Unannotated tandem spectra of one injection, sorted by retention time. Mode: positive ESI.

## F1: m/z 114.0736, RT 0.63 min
72.938 166; 73.047 256; 90.948 113; 91.058 999; 93.037 40; 108.959 41; 114.074 40

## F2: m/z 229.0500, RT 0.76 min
81.034 75; 84.960 99; 86.052 54; 155.975 90; 201.007 230; 227.036 82; 229.051 999

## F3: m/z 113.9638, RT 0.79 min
72.938 258; 73.048 243; 90.948 174; 91.058 999; 93.037 44; 108.959 67; 113.964 46

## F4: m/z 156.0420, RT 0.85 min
86.993 178; 100.025 708; 105.004 669; 118.035 305; 128.020 999; 132.959 569; 146.029 373; 146.066 239;
150.969 423; 156.042 898

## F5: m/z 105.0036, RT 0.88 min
86.993 940; 105.004 999

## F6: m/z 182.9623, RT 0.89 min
105.004 49; 116.988 75; 134.999 999; 144.983 85; 153.009 630; 158.015 23; 162.994 954; 172.978 120

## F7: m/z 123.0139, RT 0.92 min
86.993 189; 105.004 999; 123.014 300

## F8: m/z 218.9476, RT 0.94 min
84.960 484; 102.971 50; 116.989 81; 134.999 293; 153.010 69; 162.994 282; 172.978 111; 190.989 999;
200.973 401; 218.949 167

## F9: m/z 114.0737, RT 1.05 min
72.938 133; 73.047 241; 86.061 25; 90.948 90; 91.058 999; 93.037 44; 108.959 38; 114.074 37

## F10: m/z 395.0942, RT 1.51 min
185.042 37; 201.037 84; 203.052 55; 233.063 552; 305.084 89; 317.084 139; 345.079 999; 363.091 668;
377.105 762

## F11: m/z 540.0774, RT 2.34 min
169.966 124; 173.961 120; 187.977 188; 215.972 170; 275.993 999; 287.993 108; 299.993 116; 318.003 111;
360.014 353; 378.025 400

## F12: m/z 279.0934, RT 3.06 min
98.976 119; 116.986 125; 134.997 94; 158.997 117; 177.007 103; 202.987 35; 219.057 505; 251.008 70;
269.018 52; 279.093 999

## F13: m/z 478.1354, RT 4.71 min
203.053 111; 345.101 118; 346.111 760; 400.158 412; 416.133 104; 478.135 999

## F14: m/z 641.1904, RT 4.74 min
70.944 40; 70.983 47; 127.039 73; 173.042 106; 197.841 62; 283.823 50; 335.095 921; 379.169 53;
407.117 50; 641.190 999

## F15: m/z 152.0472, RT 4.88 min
107.960 28; 124.076 43; 135.055 17; 152.047 999

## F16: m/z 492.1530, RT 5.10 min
162.014 22; 167.070 111; 179.016 28; 190.008 35; 191.071 46; 207.089 66; 208.019 33; 223.042 999;
312.090 177; 330.100 29

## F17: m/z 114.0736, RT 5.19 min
72.938 101; 73.048 244; 90.948 66; 91.058 999; 93.037 39; 108.959 25; 114.074 38

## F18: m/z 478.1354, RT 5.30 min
203.052 72; 317.083 31; 329.084 18; 345.104 86; 346.111 474; 400.158 249; 411.703 15; 416.134 64;
434.147 31; 478.135 999

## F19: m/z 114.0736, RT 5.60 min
72.938 111; 73.048 252; 90.948 72; 91.058 999; 93.037 39; 108.959 31; 114.074 41

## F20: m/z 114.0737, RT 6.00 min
72.938 39; 73.047 223; 90.948 29; 91.058 999; 93.037 38; 114.074 36

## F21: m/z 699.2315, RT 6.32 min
75.977 54; 159.192 52; 347.095 368; 361.111 312; 379.124 60; 521.319 75; 667.200 160; 681.217 143;
699.232 999

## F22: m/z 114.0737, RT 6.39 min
72.938 122; 73.048 254; 90.948 81; 91.058 999; 93.037 38; 108.959 31; 114.074 38

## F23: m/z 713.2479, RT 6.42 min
83.906 31; 187.040 35; 202.786 47; 361.111 122; 402.682 33; 471.190 33; 505.151 37; 519.172 51;
681.221 536; 713.248 999

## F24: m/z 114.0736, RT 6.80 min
72.938 119; 73.047 252; 90.948 82; 91.058 999; 93.037 41; 108.959 30; 114.074 41

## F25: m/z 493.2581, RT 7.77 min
70.065 87; 86.096 64; 163.112 70; 191.107 88; 266.176 60; 276.160 77; 294.170 246; 414.195 83;
432.205 999; 493.258 645

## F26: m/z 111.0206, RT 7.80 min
78.999 26; 79.019 44; 83.050 73; 88.005 999; 93.070 30; 97.010 541; 106.015 30

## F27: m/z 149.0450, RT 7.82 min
71.930 236; 72.938 102; 89.940 262; 90.948 47; 91.058 86; 93.037 68; 107.951 457; 125.961 999;
130.967 469; 149.045 138

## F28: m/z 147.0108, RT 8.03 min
91.055 80; 95.016 350; 96.996 999; 115.006 219; 119.049 73; 120.011 58; 123.965 172; 124.015 168;
137.026 492; 147.010 75

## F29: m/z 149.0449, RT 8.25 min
71.930 234; 72.938 114; 73.047 105; 89.940 269; 91.058 306; 93.037 205; 107.951 461; 125.961 999;
130.967 503; 149.045 462

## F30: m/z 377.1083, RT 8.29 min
70.066 45; 81.034 36; 86.097 48; 97.029 35; 172.087 71; 216.077 34; 243.088 312; 249.025 574;
273.061 999; 291.072 77

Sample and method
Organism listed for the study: Streptomyces
Instrument: Q Exactive
Dataset: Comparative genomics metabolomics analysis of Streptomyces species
